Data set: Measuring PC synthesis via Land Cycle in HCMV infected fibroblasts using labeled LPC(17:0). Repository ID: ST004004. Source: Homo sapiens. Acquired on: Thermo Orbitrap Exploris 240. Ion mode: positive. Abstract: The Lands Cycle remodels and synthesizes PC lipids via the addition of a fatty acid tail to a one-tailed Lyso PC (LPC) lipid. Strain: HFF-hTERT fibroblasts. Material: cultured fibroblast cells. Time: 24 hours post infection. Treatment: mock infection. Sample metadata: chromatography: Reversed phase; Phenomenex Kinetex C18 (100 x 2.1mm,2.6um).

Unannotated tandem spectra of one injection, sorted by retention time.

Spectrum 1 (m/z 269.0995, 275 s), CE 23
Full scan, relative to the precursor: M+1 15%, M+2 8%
269.0994:999 269.1903:11 269.2262:6 269.2474:7

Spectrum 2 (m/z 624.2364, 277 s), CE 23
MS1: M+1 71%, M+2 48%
116.9798:34 159.0641:33 184.0733:999 185.0768:141 217.2157:39 218.1995:34 239.0943:45 265.0078:44 272.3048:39 283.0190:58 295.1030:70 443.2527:67 444.2563:135 606.3039:42

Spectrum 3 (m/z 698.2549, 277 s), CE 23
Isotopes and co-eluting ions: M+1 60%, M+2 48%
165.1846:53 184.0732:999 221.0845:162 239.0948:157 249.0546:49 257.9269:60 285.1324:54 295.1033:231 369.1224:155 439.0324:57

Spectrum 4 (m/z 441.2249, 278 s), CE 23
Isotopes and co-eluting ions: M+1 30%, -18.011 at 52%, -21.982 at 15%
309.2388:18 441.2243:999

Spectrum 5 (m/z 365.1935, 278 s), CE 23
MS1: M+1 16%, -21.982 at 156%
65.0808:22 96.1077:23 98.9991:22 107.1378:26 141.0646:21 152.9948:21 365.1931:999

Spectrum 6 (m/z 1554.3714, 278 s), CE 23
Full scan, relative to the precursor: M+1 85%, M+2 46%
193.0495:182 385.0913:204 386.0961:53 577.1339:131 578.1359:103 769.1764:101 770.1792:69 961.2188:119 962.2244:111 1367.3015:35 1393.5226:34 1537.3478:82 1538.3473:999 1539.3771:37

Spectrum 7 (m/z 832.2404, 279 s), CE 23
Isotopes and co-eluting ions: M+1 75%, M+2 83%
132.8554:53 184.0736:69 221.0847:122 239.0955:168 281.0518:128 295.1043:64 299.0626:309 355.0700:999 373.8378:68 415.0370:164 429.0895:156 548.4207:54 577.1328:57 809.3707:62

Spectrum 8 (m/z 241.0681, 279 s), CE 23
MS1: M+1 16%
53.0181:817 66.0644:999 79.9204:898 121.8984:878 212.1960:866 226.7630:932

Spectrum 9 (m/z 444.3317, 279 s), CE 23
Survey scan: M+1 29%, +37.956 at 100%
78.0769:999 87.0965:902 214.0785:959 423.0475:805

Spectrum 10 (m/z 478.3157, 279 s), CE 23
86.0964:999 335.0530:689 373.1127:966 395.4738:870 419.2538:896

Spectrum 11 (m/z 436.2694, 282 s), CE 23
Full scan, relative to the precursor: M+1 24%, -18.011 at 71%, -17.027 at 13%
54.2125:873 64.5329:960 82.3172:999 118.4203:875 119.6390:808 142.0233:868 367.9843:925 412.6306:840

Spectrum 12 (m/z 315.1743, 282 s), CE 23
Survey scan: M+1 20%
60.9244:861 62.9248:812 206.9652:887 239.2681:852 258.7981:999 271.8934:874

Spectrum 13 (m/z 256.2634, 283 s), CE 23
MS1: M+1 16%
256.2633:999

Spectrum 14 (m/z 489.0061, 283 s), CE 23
59.0914:709 75.0235:557 120.0575:999 159.8330:629 162.9591:572 248.8199:648 418.9949:709

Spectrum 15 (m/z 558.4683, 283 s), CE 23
71.0280:475 130.1668:633 179.9330:540 242.0221:507 274.9423:574 417.2917:999 518.2258:731

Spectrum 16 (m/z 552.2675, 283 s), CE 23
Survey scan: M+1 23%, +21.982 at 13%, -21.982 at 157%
164.0084:116 167.9789:20 184.0733:167 185.0765:49 186.0775:39 286.0165:17 319.7182:17 411.2501:22 441.2352:54 484.2776:44 506.2611:116 509.2287:33 509.2649:238 552.2647:999

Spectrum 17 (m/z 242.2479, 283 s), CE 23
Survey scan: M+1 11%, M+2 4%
242.2477:999

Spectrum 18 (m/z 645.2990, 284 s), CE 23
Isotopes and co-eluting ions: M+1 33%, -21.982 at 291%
89.0597:26 109.0087:27 133.0860:32 184.0733:45 212.9498:25 286.9906:170 320.8192:28 399.9568:27 454.7039:29 465.2350:714 466.2361:30 577.2702:36 586.3193:37 645.2977:999

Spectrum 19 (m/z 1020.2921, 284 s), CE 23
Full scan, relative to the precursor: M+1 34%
163.8586:32 193.0497:138 264.3112:30 385.0927:95 427.1388:80 469.3263:33 576.1566:34 624.7278:32 804.8334:30 1003.2645:999 1004.2659:87

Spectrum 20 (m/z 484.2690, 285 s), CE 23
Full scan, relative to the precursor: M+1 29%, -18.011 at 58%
58.8874:117 69.9518:113 70.9220:123 133.0860:188 279.9598:133 467.3561:170 484.2757:999

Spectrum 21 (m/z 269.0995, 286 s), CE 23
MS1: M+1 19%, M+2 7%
269.0993:999 269.1900:13 269.2263:9 269.2474:9

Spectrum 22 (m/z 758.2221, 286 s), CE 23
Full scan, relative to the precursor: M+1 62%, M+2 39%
149.0451:100 167.0556:82 221.0845:192 225.0431:151 239.0949:171 281.0510:385 295.1037:63 299.0616:999 341.0189:108 355.0700:433 359.0285:347 415.0368:404 429.0884:573 503.1069:534

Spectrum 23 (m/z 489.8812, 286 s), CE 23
53.0399:799 102.0902:699 152.9351:999 327.1646:709 401.9852:808 484.1154:893

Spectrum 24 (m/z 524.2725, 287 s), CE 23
104.1069:518 105.1103:178 167.9797:44 184.0733:999 185.0770:215 186.0776:110 463.2183:139 481.2323:48 506.3508:248 524.2738:963

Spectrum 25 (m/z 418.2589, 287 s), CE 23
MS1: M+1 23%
63.9703:835 121.0921:809 249.0374:971 282.1917:831 368.2026:932 383.2280:999

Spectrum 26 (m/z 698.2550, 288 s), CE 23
184.0732:999 221.0843:50 222.0890:31 239.0947:65 295.1035:67 341.1229:39 369.1219:71 515.3727:48 537.3414:87 550.3487:47 621.4315:31 639.3630:48 649.4315:58 664.4542:475

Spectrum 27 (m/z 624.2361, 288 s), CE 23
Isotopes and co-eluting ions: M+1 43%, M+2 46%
184.0734:999 185.0764:95 239.0954:117 270.9556:56 283.0194:61 413.9919:59 444.2575:112 617.1854:71

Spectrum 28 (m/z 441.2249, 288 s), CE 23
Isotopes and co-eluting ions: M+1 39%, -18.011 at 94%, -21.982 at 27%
50.9417:17 72.8910:17 128.8618:16 441.2243:999

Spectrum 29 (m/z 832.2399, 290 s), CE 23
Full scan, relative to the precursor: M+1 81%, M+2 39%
221.0836:126 239.0959:124 281.0517:135 299.0620:302 355.0699:999 359.0287:116 415.0374:152 429.0889:169 503.1073:80 504.1103:49 552.2731:52 657.8470:49 680.2952:55 773.2808:52

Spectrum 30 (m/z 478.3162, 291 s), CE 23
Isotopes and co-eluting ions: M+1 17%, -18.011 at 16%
56.0546:805 57.0344:857 72.9942:856 111.9341:984 134.8644:808 136.8965:843 141.0137:999

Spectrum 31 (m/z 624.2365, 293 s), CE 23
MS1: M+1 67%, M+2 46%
83.8866:196 183.1401:210 184.0735:999 207.9899:190 208.1247:197 228.8987:209 490.5988:219

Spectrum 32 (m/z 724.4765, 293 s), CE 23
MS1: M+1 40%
113.9299:26 184.0732:999 213.0580:23 318.7484:27 563.3586:73 576.3648:32 617.2061:27 647.4506:69 674.4366:40 675.4453:104 690.4688:327

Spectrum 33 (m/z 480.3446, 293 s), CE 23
62.0599:28 104.1068:46 339.0283:19 339.2898:230 480.3442:999

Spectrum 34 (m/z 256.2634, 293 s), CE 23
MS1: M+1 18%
256.2632:999

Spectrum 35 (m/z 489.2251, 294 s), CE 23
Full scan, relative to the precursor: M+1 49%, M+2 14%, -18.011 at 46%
58.8882:32 143.9275:31 340.2272:31 418.9959:40 489.2250:999

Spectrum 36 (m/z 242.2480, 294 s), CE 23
135.9635:16 168.8198:16 211.8754:14 242.2479:999

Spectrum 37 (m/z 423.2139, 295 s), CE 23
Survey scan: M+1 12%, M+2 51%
73.9834:31 120.0248:34 177.0271:31 339.1490:33 416.6895:32 423.2140:999

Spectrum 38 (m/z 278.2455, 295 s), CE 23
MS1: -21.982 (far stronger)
176.0711:99 278.2453:999

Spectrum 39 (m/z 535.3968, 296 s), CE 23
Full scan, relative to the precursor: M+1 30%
69.0601:19 104.1070:26 123.0748:22 184.0735:47 219.1625:20 281.0515:39 299.0617:59 394.3035:44 415.0374:27 527.0527:27 535.3967:999

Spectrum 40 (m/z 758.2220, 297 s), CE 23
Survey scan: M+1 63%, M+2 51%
167.0558:100 221.0844:130 225.0433:73 239.0947:182 281.0505:277 295.1037:72 299.0616:999 341.0184:71 355.0696:407 359.0283:343 415.0363:372 429.0884:553 503.1070:570 758.2208:103

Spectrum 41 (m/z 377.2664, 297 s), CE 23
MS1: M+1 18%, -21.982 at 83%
89.0598:13 89.9633:10 100.9462:11 103.9414:10 209.1172:16 249.8637:11 359.2111:12 377.2663:999

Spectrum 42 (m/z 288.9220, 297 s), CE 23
90.9767:463 150.1991:239 164.0546:242 220.9347:999 256.2635:362

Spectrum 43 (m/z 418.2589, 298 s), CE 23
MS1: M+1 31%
62.0471:999 87.9268:983 121.1542:907 270.2610:886 355.9497:925

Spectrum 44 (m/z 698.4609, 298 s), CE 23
86.0965:98 184.0734:760 221.0844:103 225.0431:37 239.0952:147 291.3484:39 295.1032:130 299.0611:45 369.1213:95 515.3704:613 537.3408:73 621.4374:40 639.3630:999 664.4548:300

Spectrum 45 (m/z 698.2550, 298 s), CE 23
184.0734:999 221.0846:56 295.1030:85 296.1063:63 356.7142:53 369.1209:71 458.1894:54 515.3719:378 516.3726:216 537.3446:60 639.3640:541 640.3682:493 664.4557:169 665.4581:165

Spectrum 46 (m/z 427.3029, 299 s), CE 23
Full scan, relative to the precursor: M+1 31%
137.0407:15 137.9877:14 241.1211:16 284.0736:23 324.3258:265 427.3028:999

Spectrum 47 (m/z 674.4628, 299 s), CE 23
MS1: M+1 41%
89.0596:37 133.0860:23 184.0732:999 236.1888:21 267.1229:38 323.1849:44 415.1745:33 433.1866:68 471.2374:42 489.2463:108 491.3651:21 527.3004:89 545.3118:45 615.3522:21

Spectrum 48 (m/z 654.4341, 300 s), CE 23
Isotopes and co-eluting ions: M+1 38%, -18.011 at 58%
139.1029:39 184.0733:999 185.0770:62 357.6817:45 622.4081:563 651.3082:50

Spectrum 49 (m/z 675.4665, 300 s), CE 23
184.0733:999 185.0767:37 433.1846:23 490.2525:31 528.3024:30

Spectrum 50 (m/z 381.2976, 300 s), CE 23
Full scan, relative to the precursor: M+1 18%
69.0341:18 116.8872:16 159.8250:17 277.6960:17 359.0081:17 381.2978:999

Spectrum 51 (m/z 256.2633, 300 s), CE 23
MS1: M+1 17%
69.8946:607 109.1010:851 135.1165:693 153.8794:643 162.8492:602 189.9123:630 203.1797:999

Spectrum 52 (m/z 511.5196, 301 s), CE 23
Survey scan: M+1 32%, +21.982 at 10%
73.0653:638 104.1071:722 184.0730:999

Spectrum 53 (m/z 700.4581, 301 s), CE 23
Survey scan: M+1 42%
184.0732:542 219.1747:52 221.0859:28 293.1191:117 299.0619:28 371.1201:26 441.1724:154 457.3110:26 458.1850:50 459.1822:999 481.2022:28 517.3829:72 641.3721:102 700.4527:372

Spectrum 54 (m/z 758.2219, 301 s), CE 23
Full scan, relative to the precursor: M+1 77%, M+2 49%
221.0842:158 239.0948:138 281.0509:406 295.1031:91 299.0616:999 300.0616:142 355.0697:351 359.0289:180 415.0363:237 429.0888:776 430.0891:207 503.1069:995 504.1080:353 758.2209:543

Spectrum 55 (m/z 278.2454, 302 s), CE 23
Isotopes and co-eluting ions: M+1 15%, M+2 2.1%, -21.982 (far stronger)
115.9050:501 149.0231:999 153.0731:519 209.9118:612

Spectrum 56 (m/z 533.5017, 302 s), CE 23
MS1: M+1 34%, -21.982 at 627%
64.0154:70 146.9718:62 190.7858:64 226.9468:66 231.0517:64 241.7534:65 266.1353:69 391.3197:109 392.3238:999 392.3530:90 393.2990:79

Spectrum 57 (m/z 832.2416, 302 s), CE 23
171.2171:54 184.0739:165 216.0027:55 221.0845:153 239.0946:148 281.0518:149 285.0107:61 299.0621:253 355.0700:999 359.0290:80 415.0363:94 429.0891:117 503.1062:85 676.7706:60

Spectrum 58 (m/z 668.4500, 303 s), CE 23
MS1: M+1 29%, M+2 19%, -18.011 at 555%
89.0598:151 184.0734:999 189.9626:95 227.7397:102 258.3161:104 413.4449:85 423.1638:101 465.2358:108 483.4015:100 636.4210:601 668.4402:129

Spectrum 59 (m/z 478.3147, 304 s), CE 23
64.0315:826 72.9018:783 132.1531:838 163.1252:805 195.8107:999 227.0805:883 301.7591:855 343.4255:857 345.7804:840 414.9716:976 426.9568:854

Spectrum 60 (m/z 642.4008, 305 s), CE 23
105.8846:970 191.1069:892 259.2395:944 315.2035:832 362.0377:999 549.9569:896

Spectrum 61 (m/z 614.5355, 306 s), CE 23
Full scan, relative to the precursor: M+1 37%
89.0596:999 102.1279:447 184.0731:433 224.7544:365 233.2475:455 321.8180:375 345.3740:377 359.3735:374 392.2292:398 415.1268:388 468.0487:392 518.1025:435 547.3569:940 613.0263:451

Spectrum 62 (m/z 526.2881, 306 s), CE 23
104.1069:459 105.1103:150 133.0859:18 167.9801:41 184.0733:446 185.0770:156 186.0778:88 327.2008:51 341.3055:39 465.2351:323 465.2758:17 507.3638:29 508.3665:221 526.2888:999

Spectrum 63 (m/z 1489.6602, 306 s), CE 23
167.1484:760 171.8302:762 214.0134:755 217.1332:795 221.1366:786 233.7885:721 477.4296:836 494.3126:885 523.2530:813 739.9181:741 892.4929:876 1190.9326:999 1335.9104:861

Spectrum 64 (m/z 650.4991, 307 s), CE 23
184.0733:999 650.4999:513

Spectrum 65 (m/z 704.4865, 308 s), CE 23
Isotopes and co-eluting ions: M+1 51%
184.0733:999 521.3843:29 645.3716:54 704.4889:300

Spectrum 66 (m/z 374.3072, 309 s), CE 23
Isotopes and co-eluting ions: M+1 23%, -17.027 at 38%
135.9768:986 170.8392:989 180.0127:910 259.0817:999

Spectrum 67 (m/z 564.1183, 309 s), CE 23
71.0861:999 77.9700:933 133.0860:952 148.8635:939 178.8541:820 298.0841:892 435.9888:896 477.9365:958 546.7654:879

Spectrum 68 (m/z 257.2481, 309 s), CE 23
256.2635:26 257.2668:999

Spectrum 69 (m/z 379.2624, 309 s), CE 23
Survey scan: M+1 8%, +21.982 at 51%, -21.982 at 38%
81.0698:8 133.0860:10 238.9823:9 333.3994:11 369.4188:9 379.2624:999

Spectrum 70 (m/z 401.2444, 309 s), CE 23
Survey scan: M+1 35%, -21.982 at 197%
56.0046:7 71.0856:8 85.1012:8 96.9092:7 98.0106:7 137.1326:9 145.0471:13 145.1021:7 201.2361:7 239.2376:10 324.1313:8 401.2444:999

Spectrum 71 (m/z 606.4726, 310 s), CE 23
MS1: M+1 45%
104.8607:10 135.9129:8 184.0730:42 193.0496:46 202.0888:16 217.1300:8 245.1331:8 249.1121:103 379.4131:8 452.4337:9 465.3564:14 517.2396:10 546.3549:21 606.4724:999

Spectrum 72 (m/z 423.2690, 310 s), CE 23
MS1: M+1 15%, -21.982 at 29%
52.9305:20 78.9997:17 81.0518:18 96.1157:16 102.0319:17 121.1215:17 185.1656:22 259.1513:16 328.8060:21 423.2706:999

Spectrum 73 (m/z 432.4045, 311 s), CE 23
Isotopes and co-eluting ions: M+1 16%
67.9210:793 131.0419:857 144.0685:999 235.9808:906

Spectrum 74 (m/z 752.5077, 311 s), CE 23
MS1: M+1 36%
104.1067:28 109.8423:27 184.0733:999 185.0765:46 208.8605:28 518.1661:27 519.7639:28 563.3553:53 576.3665:56 675.4836:112 703.4783:81 718.5007:349 718.5744:30 748.6343:51

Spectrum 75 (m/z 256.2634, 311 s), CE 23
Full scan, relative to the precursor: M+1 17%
256.2632:999

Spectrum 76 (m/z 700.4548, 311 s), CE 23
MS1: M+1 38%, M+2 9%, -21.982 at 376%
184.0732:999 239.0953:24 295.1019:30 459.1838:29 465.2370:24 517.3861:61 641.3772:152 700.4531:442

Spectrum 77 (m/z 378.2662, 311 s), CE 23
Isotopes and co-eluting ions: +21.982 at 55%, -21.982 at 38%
117.8375:35 127.0868:36 128.1560:34 378.2664:999

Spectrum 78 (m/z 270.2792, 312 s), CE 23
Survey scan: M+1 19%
270.2790:999

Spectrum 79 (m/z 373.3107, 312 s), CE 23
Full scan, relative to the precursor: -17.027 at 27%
54.0845:628 56.9033:647 72.1056:662 118.0004:615 283.8497:652 355.8078:659 357.0677:999

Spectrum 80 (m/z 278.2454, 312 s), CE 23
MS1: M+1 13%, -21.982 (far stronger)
149.0237:79 190.1196:69 278.2451:999

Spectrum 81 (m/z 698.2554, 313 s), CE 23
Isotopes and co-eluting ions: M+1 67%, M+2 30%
90.1265:204 94.8607:241 155.1386:206 184.0736:999 184.0825:207 221.0843:632 239.0948:672 254.2802:207 295.1028:900 313.1141:205 369.1213:641 515.3707:270 595.1910:430 639.3632:771

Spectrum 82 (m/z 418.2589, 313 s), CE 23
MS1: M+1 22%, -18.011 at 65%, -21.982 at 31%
51.9330:680 53.0513:702 61.9471:626 68.0407:634 95.1046:726 95.9830:734 152.9719:774 200.1131:655 215.2479:685 327.9742:709 356.3881:825 400.3288:999

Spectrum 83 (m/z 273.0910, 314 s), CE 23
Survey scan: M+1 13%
241.8911:11 273.0909:999

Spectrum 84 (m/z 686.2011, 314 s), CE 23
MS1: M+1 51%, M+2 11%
184.0733:340 221.0840:94 239.0953:105 355.0704:315 356.0706:132 357.0681:321 359.0285:274 360.0298:167 361.0259:260 413.3075:161 429.0886:544 430.0893:339 431.0867:999 686.2005:121

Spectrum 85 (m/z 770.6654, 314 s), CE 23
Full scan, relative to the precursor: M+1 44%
102.1277:999 184.0740:354 308.9102:106 401.2442:133 465.0175:114 682.1747:116

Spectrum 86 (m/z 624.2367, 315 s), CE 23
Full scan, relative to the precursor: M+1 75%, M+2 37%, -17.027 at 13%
100.8561:127 133.0331:127 164.0833:135 184.0734:999 221.0841:152 295.1035:369 546.8049:123 560.2259:118

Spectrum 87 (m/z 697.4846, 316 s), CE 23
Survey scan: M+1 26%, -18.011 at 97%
83.9793:57 113.0049:68 165.0012:78 184.0732:999 185.0766:126 239.0950:134 295.1039:109 306.2642:68 369.1204:80 431.6561:74 659.0441:70 665.4584:592 690.8257:88

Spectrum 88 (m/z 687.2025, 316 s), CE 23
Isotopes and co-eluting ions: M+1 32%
184.0732:809 343.0157:186 355.0709:157 356.0706:414 357.0702:328 358.0699:254 359.0290:167 360.0289:291 429.0889:338 430.0899:791 431.0875:999 432.0871:934 651.5521:246 687.1990:226

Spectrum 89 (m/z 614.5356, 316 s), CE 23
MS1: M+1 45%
102.1281:999 108.0246:732 133.0860:884 160.8721:657 177.1116:822 184.0740:757 219.9414:585 235.8232:757 358.0680:831 415.2551:824 536.8947:704

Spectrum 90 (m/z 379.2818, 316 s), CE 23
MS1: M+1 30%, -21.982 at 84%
379.2831:999

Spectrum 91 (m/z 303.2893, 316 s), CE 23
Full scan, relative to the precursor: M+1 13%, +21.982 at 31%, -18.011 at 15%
59.9707:463 84.0274:607 88.0513:502 140.1833:455 220.9082:455 237.1340:999
